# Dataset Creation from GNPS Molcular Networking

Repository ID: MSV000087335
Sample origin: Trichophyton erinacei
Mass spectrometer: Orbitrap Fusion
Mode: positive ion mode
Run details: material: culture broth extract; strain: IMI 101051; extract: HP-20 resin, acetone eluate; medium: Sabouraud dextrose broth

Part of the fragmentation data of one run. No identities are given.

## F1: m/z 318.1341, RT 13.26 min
m/z	INTENSITY
290.250	5.6
289.248	2.8
274.011	13.3
273.088	100.0
261.152	1.8
222.965	2.4
205.067	18.8
203.931	1.1
171.918	4.4
171.043	73.0
165.969	1.3
120.044	10.2
115.007	1.2

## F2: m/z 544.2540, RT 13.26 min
m/z	INTENSITY
527.302	15.8
526.235	43.6
525.221	11.8
517.848	10.2
517.175	32.6
516.296	97.9
514.065	11.1
500.165	23.2
499.245	35.5
460.196	23.1
459.207	88.4
431.995	38.1
431.201	100.0
397.175	10.3
318.182	27.8
279.193	16.8
267.131	9.2
266.190	23.4

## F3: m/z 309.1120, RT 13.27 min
m/z	INTENSITY
300.061	4.9
299.129	26.3
291.127	2.1
282.049	15.2
281.055	100.0
279.190	1.1
263.134	1.1
262.079	2.0
261.088	8.1
251.094	1.8
233.088	2.7

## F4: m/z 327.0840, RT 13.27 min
m/z	INTENSITY
310.989	1.0
310.093	31.1
309.014	100.0
283.077	2.6
281.022	1.6

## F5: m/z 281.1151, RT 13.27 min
m/z	INTENSITY
263.087	16.5
253.113	27.2
252.117	19.4
251.083	100.0
238.091	7.9
237.100	11.5
236.135	6.0
235.075	15.3
233.049	5.9
226.103	7.6
225.074	55.2
223.139	5.8
222.065	7.2
209.114	8.0
208.062	7.7
207.124	15.4
196.061	6.6
195.046	25.6

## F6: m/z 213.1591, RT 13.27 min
m/z	INTENSITY
185.918	2.8
185.192	100.0
86.085	1.1

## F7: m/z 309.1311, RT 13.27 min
m/z	INTENSITY
300.023	6.7
299.100	26.7
292.052	1.1
291.088	2.2
282.047	16.8
281.104	100.0
280.269	1.5
279.136	2.3
263.093	1.3
262.006	2.1
261.096	9.2
251.030	2.1
233.088	3.0
211.045	1.0

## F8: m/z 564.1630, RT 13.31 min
m/z	INTENSITY
547.171	24.7
546.147	70.8
545.159	17.6
537.169	12.1
536.084	100.0
519.090	40.7
518.146	98.8
418.224	15.0
417.091	60.2
400.005	14.1
399.094	45.5
371.093	10.7
320.134	21.0
303.020	14.4
302.113	67.7
274.120	22.5
245.097	57.4
235.038	7.7

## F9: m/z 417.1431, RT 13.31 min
m/z	INTENSITY
400.013	1.2
399.093	2.1
390.237	2.9
389.159	31.3
371.946	2.2
371.114	12.3
346.065	5.8
345.087	25.4
303.065	11.4
302.099	100.0
246.064	3.5
245.108	38.6
198.172	2.2

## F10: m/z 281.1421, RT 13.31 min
m/z	INTENSITY
264.011	3.7
263.102	25.3
246.988	1.7
245.957	1.3
245.084	2.9
236.024	12.8
235.089	100.0
208.112	1.2
166.983	2.3
166.095	18.3
120.051	10.6

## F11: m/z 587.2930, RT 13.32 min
m/z	INTENSITY
570.247	96.3
569.169	100.0
568.201	64.7
560.372	52.0
559.220	33.3
558.172	37.2
551.238	18.4
550.504	18.5
544.098	16.8
542.165	72.0
541.137	22.3
507.218	15.2
474.141	14.6
473.129	17.2
471.058	17.1
457.290	22.5
422.116	23.9
398.016	14.3

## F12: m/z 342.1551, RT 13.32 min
m/z	INTENSITY
325.007	20.9
324.091	100.0
323.118	43.0
314.940	10.8
314.163	58.6
313.224	27.9
300.286	27.3
299.118	17.1
298.082	13.5
297.214	22.4
296.182	75.8
295.156	35.9
283.197	17.9
278.245	14.2
267.053	12.9
226.037	13.7
180.068	39.5
170.137	12.0

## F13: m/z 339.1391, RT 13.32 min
m/z	INTENSITY
327.899	8.5
322.132	84.7
321.166	100.0
312.157	71.1
311.156	91.9
309.098	17.6
303.316	17.7
298.221	15.5
297.130	25.1
295.127	19.9
294.012	12.8
293.125	33.7
284.106	10.8
283.073	17.3
254.194	13.7
249.214	12.6
241.868	9.6
180.178	8.9

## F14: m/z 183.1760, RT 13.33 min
m/z	INTENSITY
156.110	4.5
155.103	100.0
139.098	3.3
138.142	95.7
127.148	13.2
110.101	1.1
70.043	6.3

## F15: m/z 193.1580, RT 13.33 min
m/z	INTENSITY
175.144	100.0
174.196	6.2
166.081	18.5
165.051	15.3
164.067	14.0
152.059	8.6
151.059	6.2
150.077	4.0
138.064	5.3
136.110	3.8
135.117	5.8
133.124	13.2
122.061	3.4
107.094	28.3
105.108	36.4
98.043	3.4
87.072	7.0
81.045	6.1

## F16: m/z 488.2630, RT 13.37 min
m/z	INTENSITY
470.225	10.2
461.282	6.0
460.275	100.0
443.260	5.7
403.173	1.0
386.213	3.2
375.167	15.6
347.229	1.8
318.142	1.3

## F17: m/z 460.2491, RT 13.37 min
m/z	INTENSITY
444.264	29.6
443.241	100.0
442.239	11.3
416.260	4.3
415.182	11.9
387.145	19.7
386.182	72.5
376.183	5.8
375.192	34.0
347.114	9.5
341.195	3.1
313.190	2.7
296.172	8.2
274.165	3.9
273.163	19.6
245.189	9.4
239.219	7.2
188.223	2.8

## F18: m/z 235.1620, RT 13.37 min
m/z	INTENSITY
217.153	100.0
207.175	5.5
199.186	10.9
193.170	41.7
191.152	7.4
189.200	22.1
179.115	4.8
175.133	28.1
165.108	10.6
159.145	3.6
149.141	7.7
147.113	28.2
145.103	11.7
127.109	4.4
125.139	4.0
121.077	3.9
109.135	22.1
107.117	5.8

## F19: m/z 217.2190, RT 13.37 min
m/z	INTENSITY
200.052	19.3
199.118	100.0
190.188	8.1
189.131	78.2
187.164	14.7
175.116	59.2
173.097	36.1
161.108	36.6
159.155	90.7
157.099	23.8
147.100	84.1
146.151	7.9
145.054	90.1
133.122	10.7
131.035	20.4
123.067	7.7
120.993	8.0
119.066	8.6

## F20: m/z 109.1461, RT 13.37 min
m/z	INTENSITY
81.050	19.7
67.889	1.2
66.953	100.0

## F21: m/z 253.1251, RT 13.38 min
m/z	INTENSITY
236.160	2.6
235.203	100.0
225.134	2.3
217.206	20.9
211.203	4.4
207.217	2.7
193.183	5.8
191.231	7.9
189.170	6.2
175.093	3.6
165.114	5.7
153.141	3.9
147.127	9.5
145.050	5.0
137.102	6.4
135.137	4.2
127.131	7.0
109.144	12.4

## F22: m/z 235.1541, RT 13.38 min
m/z	INTENSITY
218.213	1.8
217.192	100.0
207.060	3.8
199.092	12.9
193.136	27.0
189.145	20.2
175.907	1.7
175.150	16.8
173.164	2.8
165.170	11.1
159.054	3.8
153.116	1.7
148.951	4.5
147.153	35.4
145.152	11.9
127.047	2.2
107.138	8.5
95.029	2.9

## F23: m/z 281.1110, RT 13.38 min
m/z	INTENSITY
264.042	5.7
263.083	10.0
254.008	7.8
253.042	18.1
252.053	29.0
251.069	100.0
238.157	8.2
237.111	14.3
235.074	20.5
233.008	6.0
226.097	19.8
225.077	78.3
223.072	10.0
222.086	14.3
209.038	9.6
208.108	7.6
207.089	17.9
195.117	29.3

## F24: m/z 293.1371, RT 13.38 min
m/z	INTENSITY
283.005	3.9
276.133	2.9
275.231	9.4
274.157	9.0
265.991	19.0
265.131	100.0
264.085	7.1
263.286	3.6
251.099	2.2
250.003	9.3
249.162	56.2
248.070	3.4
247.173	5.5
246.102	5.0
239.042	1.8
238.194	2.3
222.025	2.1
178.982	1.9

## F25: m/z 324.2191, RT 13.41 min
m/z	INTENSITY
297.197	5.5
296.203	42.3
212.158	10.6
211.145	100.0
210.017	1.1
183.201	4.4

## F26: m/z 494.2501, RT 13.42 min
m/z	INTENSITY
483.064	2.3
476.309	3.2
467.172	2.5
466.337	11.1
438.204	8.6
437.294	30.9
409.208	3.1
382.128	3.9
381.143	12.5
336.247	3.1
325.191	12.8
324.271	100.0
296.095	8.3
284.056	3.6
212.073	4.8
211.203	33.2
197.091	2.4
183.126	5.9

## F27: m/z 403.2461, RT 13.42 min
m/z	INTENSITY
387.109	3.5
386.199	33.4
385.232	1.8
330.198	9.9
329.188	100.0
318.187	32.5
302.151	4.8
301.211	41.7
284.130	2.1
273.140	3.5
261.151	3.1
256.223	3.6
239.211	2.9

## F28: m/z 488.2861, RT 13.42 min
m/z	INTENSITY
471.177	1.2
470.248	7.9
461.243	11.0
460.271	100.0
459.177	1.2
443.183	8.0
442.306	1.3
415.365	1.3
386.179	4.0
376.105	3.0
375.142	15.9
347.077	1.8
341.166	1.8

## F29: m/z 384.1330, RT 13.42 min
m/z	INTENSITY
367.084	13.6
366.113	54.8
365.216	2.0
348.088	2.9
341.079	2.1
340.056	7.2
339.109	2.1
338.086	4.6
337.097	15.9
336.070	65.1
328.077	5.7
327.088	25.7
310.072	22.4
309.122	100.0
291.100	6.1
281.102	4.7
279.069	2.4
261.047	8.0

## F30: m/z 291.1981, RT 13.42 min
m/z	INTENSITY
281.150	21.4
263.934	9.9
263.072	96.2
261.053	8.6
247.053	3.4
245.159	100.0
235.095	17.0
234.165	18.0
223.965	3.6
223.144	23.0
210.878	3.5
204.978	4.9
203.003	3.5
188.101	6.0
166.934	4.2
165.954	7.0
120.095	6.6
98.120	7.2

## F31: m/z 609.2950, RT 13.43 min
m/z	INTENSITY
592.216	100.0
591.201	81.8
590.187	54.4
582.298	31.2
581.085	37.9
580.187	33.8
574.246	20.5
573.196	51.1
572.152	27.6
566.092	25.0
564.255	17.0
563.145	23.1
562.241	37.3
555.265	20.2
544.200	31.2
543.278	44.7
542.299	18.0
466.288	21.6

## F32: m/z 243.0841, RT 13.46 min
m/z	INTENSITY
227.074	3.0
226.036	21.4
225.071	1.3
217.086	2.3
216.103	11.2
201.141	7.6
200.107	72.2
199.040	11.4
198.131	70.0
173.074	10.2
172.089	100.0

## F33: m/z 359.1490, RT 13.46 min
m/z	INTENSITY
342.135	14.6
341.117	46.9
340.162	9.4
331.138	27.0
330.196	7.0
323.166	6.9
317.089	23.9
316.138	100.0
314.254	16.4
313.108	8.1
312.111	8.1
297.199	6.0
285.105	6.1
281.008	9.5
252.048	6.4
244.103	19.4
243.104	93.9
172.177	5.9

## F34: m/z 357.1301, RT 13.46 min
m/z	INTENSITY
340.185	42.4
339.171	70.0
330.114	37.0
329.121	100.0
327.158	14.8
316.055	10.2
314.990	19.9
313.183	16.8
312.164	30.2
311.192	65.8
310.150	11.5
301.255	11.8
297.185	18.7
293.100	14.3
258.011	13.3
244.027	21.9
243.070	19.1
214.160	12.5

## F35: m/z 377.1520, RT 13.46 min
m/z	INTENSITY
360.093	3.3
359.139	13.4
334.094	1.0
244.044	16.4
243.126	100.0
172.070	1.4

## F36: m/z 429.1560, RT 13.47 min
m/z	INTENSITY
412.150	28.1
411.124	72.9
410.111	24.4
402.002	7.8
401.132	15.6
400.117	10.3
386.204	17.8
384.076	10.8
383.097	8.7
360.185	8.9
359.137	49.3
342.141	51.7
341.164	100.0
323.113	29.4
316.092	7.8
298.056	7.4
267.110	9.0
243.098	38.0

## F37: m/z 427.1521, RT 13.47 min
m/z	INTENSITY
410.161	100.0
409.123	93.0
400.042	13.7
399.141	38.4
397.209	10.6
392.161	13.2
386.199	10.2
382.203	44.3
381.105	18.6
380.200	35.8
379.111	12.6
355.964	10.1
327.062	13.3
314.072	12.8
313.089	17.9
285.332	10.3
281.103	10.5
270.116	14.5

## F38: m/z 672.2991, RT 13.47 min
m/z	INTENSITY
655.293	23.1
654.323	100.0
645.318	14.4
644.308	61.8
627.347	6.7
601.364	8.8
560.147	2.6
559.209	21.5
525.272	2.9
514.259	4.7
502.224	7.1
488.250	4.5
474.308	3.5
458.204	2.6
457.265	6.7
431.177	6.0
403.181	4.2
318.100	7.5

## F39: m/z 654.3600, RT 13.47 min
m/z	INTENSITY
637.254	29.3
636.328	100.0
627.227	45.8
626.267	44.8
625.412	21.6
542.171	26.1
524.223	51.9
523.255	33.9
507.219	72.7
506.257	49.0
496.192	51.2
495.172	22.9
467.140	43.0
450.135	20.5
449.205	44.0
397.238	28.6
396.274	46.4
377.156	32.9

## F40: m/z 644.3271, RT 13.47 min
m/z	INTENSITY
628.345	21.5
627.304	76.8
626.375	17.5
602.284	14.6
601.323	39.8
599.333	22.4
571.329	41.9
570.270	100.0
560.155	21.0
559.204	42.1
542.362	12.3
531.173	10.7
515.326	12.4
514.313	43.6
458.391	7.0
457.256	61.2
429.203	19.5
335.214	20.9

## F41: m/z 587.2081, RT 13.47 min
m/z	INTENSITY
577.346	15.5
570.229	59.7
569.209	100.0
568.168	89.8
560.176	21.3
559.224	52.3
558.153	52.7
552.184	21.2
543.233	19.2
542.226	30.4
541.198	13.7
540.262	21.9
516.239	15.7
488.106	14.1
475.193	14.3
473.108	20.5
471.170	19.5
358.156	14.5

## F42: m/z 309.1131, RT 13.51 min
m/z	INTENSITY
300.045	5.8
299.125	30.1
291.074	1.3
282.001	16.6
281.076	100.0
279.151	2.0
262.997	1.1
262.041	1.1
261.035	10.6
251.094	2.8
233.131	4.0

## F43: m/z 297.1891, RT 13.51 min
m/z	INTENSITY
280.149	29.2
279.137	85.8
270.010	15.5
269.126	100.0
261.149	57.8
256.000	11.1
254.987	18.1
253.901	23.8
253.141	34.9
252.091	14.6
251.098	30.2
241.092	37.9
228.969	13.9
226.023	30.9
201.124	32.5
186.113	30.8
183.989	17.8
174.950	15.5

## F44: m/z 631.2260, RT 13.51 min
m/z	INTENSITY
621.707	11.8
614.240	49.4
613.168	100.0
612.182	82.5
604.213	16.7
603.205	31.7
602.206	18.0
601.151	19.0
595.243	21.9
588.170	14.0
585.136	17.2
584.271	19.5
565.095	15.0
559.384	19.8
556.414	14.0
532.199	15.5
516.134	18.7
502.101	13.4

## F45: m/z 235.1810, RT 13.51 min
m/z	INTENSITY
218.053	21.6
217.168	100.0
208.098	15.4
207.104	21.9
206.055	14.2
199.176	11.2
194.055	37.5
193.170	45.7
190.130	33.7
189.187	25.8
178.008	11.0
175.104	39.6
165.141	10.7
147.107	41.8
145.138	13.0
122.072	29.1
109.140	22.6
105.098	16.8

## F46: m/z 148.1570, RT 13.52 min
m/z	INTENSITY
133.990	4.3
133.086	73.8
132.063	4.9
131.072	58.1
124.086	5.1
121.100	7.1
120.099	35.0
119.054	8.7
108.139	3.7
107.140	85.8
106.085	100.0
105.111	10.9
94.048	5.4
91.038	2.8
80.970	1.5
80.071	1.9
79.049	4.1
67.012	1.6

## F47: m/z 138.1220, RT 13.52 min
m/z	INTENSITY
121.048	1.4
120.028	3.6
110.101	8.0
108.116	2.0
96.045	1.8
95.050	4.0
94.100	100.0
93.060	2.1
92.129	27.0
81.993	1.1
78.023	2.8

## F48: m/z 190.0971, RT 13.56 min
m/z	INTENSITY
172.078	19.5
158.100	100.0
144.057	4.8
130.052	10.8
90.042	32.4
86.069	2.9

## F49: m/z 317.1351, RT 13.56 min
m/z	INTENSITY
300.046	16.5
299.095	75.2
290.084	1.3
289.169	2.6
272.009	3.2
271.104	19.5
218.857	1.6
218.036	13.6
217.054	100.0
203.039	3.0
202.072	16.8
183.998	1.7
160.017	5.1
159.051	1.4
158.009	11.5

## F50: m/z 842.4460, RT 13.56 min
m/z	INTENSITY
825.426	37.7
824.450	100.0
815.387	11.8
814.422	32.3
797.353	6.2
771.359	3.5
740.397	4.9
730.299	4.1
729.352	13.9
715.409	3.5
714.409	11.2
711.322	7.2
696.376	2.9
672.317	4.3
654.315	3.0
627.309	6.8
601.320	5.6
559.197	4.1

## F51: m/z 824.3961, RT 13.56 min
m/z	INTENSITY
807.379	59.6
806.396	100.0
797.405	48.4
796.384	88.9
739.339	29.0
712.329	31.6
711.375	62.0
696.311	26.7
637.355	60.3
619.237	28.2
610.310	26.8
609.272	62.7
566.280	55.7
509.284	22.9
507.181	33.1
506.219	81.7
490.218	26.9
449.193	33.0

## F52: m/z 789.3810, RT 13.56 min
m/z	INTENSITY
771.326	1.8
714.280	1.2
619.315	1.3
602.324	28.9
601.295	100.0
600.492	2.1
583.238	2.2
574.317	8.9
573.295	24.7
556.452	1.4
499.231	1.3
489.197	1.5
488.186	5.7
460.181	1.3
432.241	1.1
431.160	3.8
403.219	1.9
318.051	2.2

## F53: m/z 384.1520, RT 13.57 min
m/z	INTENSITY
367.069	17.0
366.096	65.1
365.157	3.5
356.141	2.9
355.129	4.5
348.108	8.3
340.086	6.1
339.030	3.5
338.077	7.1
337.068	18.3
336.081	65.3
328.093	5.5
327.112	23.6
310.098	22.5
309.102	100.0
291.087	8.2
281.053	4.1
261.114	7.6

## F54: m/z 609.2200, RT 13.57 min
m/z	INTENSITY
593.049	18.3
592.210	67.3
591.226	72.9
590.213	100.0
582.232	27.4
581.270	35.1
580.237	50.6
574.159	29.9
573.272	52.1
572.183	17.7
564.116	36.7
563.126	23.0
562.165	40.6
559.856	13.0
544.277	25.0
543.283	23.1
496.174	16.5
478.215	20.0

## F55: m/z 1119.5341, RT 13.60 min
m/z	INTENSITY
1101.383	2.1
852.318	2.2
819.404	1.7
818.385	6.2
790.388	1.0
762.359	2.5
761.293	13.0
740.328	16.1
739.274	100.0
733.365	1.9
569.272	4.6
551.182	2.4
438.207	7.7
410.256	1.2
381.199	7.6
353.195	4.6

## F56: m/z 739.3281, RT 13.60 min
m/z	INTENSITY
721.290	9.8
570.201	19.8
569.274	75.9
552.276	8.9
551.267	18.5
439.187	19.9
438.207	100.0
420.187	12.9
410.199	31.2
392.205	7.0
382.155	7.3
381.169	28.6
359.217	17.0
354.075	7.3
353.204	44.0
303.151	8.0
302.155	72.2
268.145	10.8

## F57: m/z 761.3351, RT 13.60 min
m/z	INTENSITY
743.255	3.7
734.164	2.8
733.369	20.7
732.098	3.1
715.271	3.8
705.054	2.2
704.194	2.0
656.588	5.1
648.273	3.6
552.317	3.2
551.268	19.9
522.982	1.8
493.995	1.6
382.040	5.5
381.246	100.0
354.165	5.3
353.208	77.4
268.021	5.2

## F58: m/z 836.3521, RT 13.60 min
m/z	INTENSITY
739.200	8.4
723.256	7.2
722.376	7.2
721.342	41.0
704.434	7.7
703.299	16.4
667.304	19.4
666.291	53.7
665.308	5.6
648.337	5.2
551.320	11.9
456.177	56.2
438.207	14.3
400.212	10.3
399.208	100.0
398.085	10.4
341.141	9.0
286.220	20.5

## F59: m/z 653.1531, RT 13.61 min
m/z	INTENSITY
644.794	15.1
637.233	15.7
636.199	49.3
635.239	100.0
634.182	63.3
625.197	36.6
624.265	44.6
617.299	12.0
616.288	22.9
610.098	15.0
607.195	12.0
606.395	15.9
563.206	17.6
562.210	18.0
523.046	13.8
505.294	12.7
496.198	17.1
413.315	13.7

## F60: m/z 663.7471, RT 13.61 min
m/z	INTENSITY
655.349	100.0
646.285	10.3
642.655	11.6
641.329	12.9
635.094	12.0
633.318	47.8
631.253	13.1
611.266	8.9
608.470	9.8
606.890	8.3
606.044	14.1
602.121	11.9
523.020	18.7
513.711	10.4
504.881	8.3
478.716	10.1
297.048	10.1
292.801	7.1

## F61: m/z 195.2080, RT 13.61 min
m/z	INTENSITY
178.080	1.6
177.001	6.0
176.091	8.4
167.099	100.0
166.076	2.0
152.109	5.3
149.086	8.2
148.073	32.3
139.129	8.5
138.118	26.0
136.068	3.0
127.165	1.7
112.125	2.3
110.070	2.3
84.063	1.5
82.075	3.9

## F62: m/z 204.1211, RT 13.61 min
m/z	INTENSITY
187.114	1.9
186.086	2.4
185.093	2.4
177.122	17.0
176.113	63.9
162.169	1.8
161.075	2.1
160.138	1.8
159.073	1.2
149.097	7.1
148.153	100.0
147.161	2.1

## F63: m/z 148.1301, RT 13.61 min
m/z	INTENSITY
133.133	22.2
131.111	100.0
128.836	2.5
121.160	22.0
120.153	11.2
119.075	5.5
108.127	6.5
107.089	82.7
105.987	16.7
105.062	14.5
91.054	8.9
80.989	3.3
79.997	1.9
78.948	3.8
68.006	2.7

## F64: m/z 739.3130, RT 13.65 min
m/z	INTENSITY
626.284	9.3
570.266	24.5
569.260	79.7
551.247	21.1
482.232	7.1
439.221	20.3
438.253	100.0
420.257	15.3
411.227	6.2
410.220	31.8
382.258	8.9
381.210	33.9
359.177	12.9
354.174	8.0
353.229	56.3
303.042	11.1
302.103	77.1
268.133	9.5

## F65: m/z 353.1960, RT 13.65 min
m/z	INTENSITY
336.088	4.6
335.056	4.5
325.226	3.3
322.846	5.3
317.212	4.0
300.195	3.7
285.040	3.0
268.822	16.4
268.088	100.0
266.782	2.8
241.136	10.4
240.076	66.8
239.219	3.9
215.968	4.0
183.944	3.0
183.147	10.9
171.031	11.1
154.085	8.3

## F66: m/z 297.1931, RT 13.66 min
m/z	INTENSITY
280.075	12.2
279.183	100.0
270.084	12.3
269.099	28.9
261.196	52.1
253.134	12.0
252.040	9.2
241.013	8.3
228.996	10.6
228.106	8.5
212.131	24.0
211.089	14.5
201.186	17.6
200.087	9.3
193.072	15.9
186.134	31.5
184.093	15.0
138.151	13.1

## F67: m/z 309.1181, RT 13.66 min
m/z	INTENSITY
300.082	5.1
299.104	29.3
291.096	2.5
282.061	13.3
281.135	100.0
279.126	1.6
263.071	1.1
262.049	1.9
261.072	10.7
251.101	2.3
233.061	2.8

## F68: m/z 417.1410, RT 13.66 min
m/z	INTENSITY
399.128	4.6
390.100	4.8
389.136	44.7
387.990	1.1
372.046	2.7
371.082	19.7
346.148	4.4
345.120	31.7
326.998	1.1
303.029	10.0
302.084	100.0
245.965	4.7
245.065	84.0
203.106	4.3
198.041	1.0
120.065	1.5

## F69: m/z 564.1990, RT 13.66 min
m/z	INTENSITY
547.108	11.5
546.189	31.7
545.201	8.1
537.175	15.4
536.166	93.9
535.341	10.3
519.175	10.8
518.163	30.8
418.064	12.3
417.116	100.0
400.188	4.0
399.090	13.2
320.157	9.5
303.043	3.1
302.108	17.4
284.137	6.8
274.168	6.5
245.033	9.1

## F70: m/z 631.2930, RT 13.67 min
m/z	INTENSITY
614.268	18.2
613.261	100.0
612.263	67.8
603.308	19.7
602.187	24.6
595.155	18.3
587.158	10.3
586.203	13.1
585.270	34.8
584.229	24.9
560.173	10.2
559.186	12.8
518.328	23.4
500.230	10.0
487.099	12.5
483.085	13.4
444.681	9.8
414.176	12.6

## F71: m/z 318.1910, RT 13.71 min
m/z	INTENSITY
290.125	1.3
273.129	7.2
262.034	12.5
261.075	100.0
234.145	6.2
233.148	50.1
205.180	1.0
199.147	2.2
171.055	1.4
120.118	6.0

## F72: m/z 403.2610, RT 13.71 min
m/z	INTENSITY
387.187	2.2
386.240	33.3
385.247	3.5
358.115	1.3
330.189	11.5
329.200	100.0
319.169	1.3
318.186	29.6
302.211	4.0
301.225	32.2
284.192	2.8
273.196	4.3
261.108	1.6
256.133	2.0
239.125	3.4
233.147	1.2
211.168	1.4

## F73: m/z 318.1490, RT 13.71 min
m/z	INTENSITY
273.863	2.2
273.147	45.0
262.192	8.1
261.175	100.0
233.991	7.0
233.085	48.1
205.033	2.0
171.071	3.9
143.169	1.6
120.095	22.9

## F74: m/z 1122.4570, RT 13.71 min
m/z	INTENSITY
1104.352	7.3
1066.476	6.4
821.356	6.2
820.351	6.5
764.335	10.9
763.353	8.5
761.442	4.3
755.398	4.3
743.290	10.6
742.297	83.4
741.300	100.0
740.278	64.2
739.250	16.9
569.207	4.3
438.363	4.6
383.202	7.0
382.227	6.9
381.242	6.5
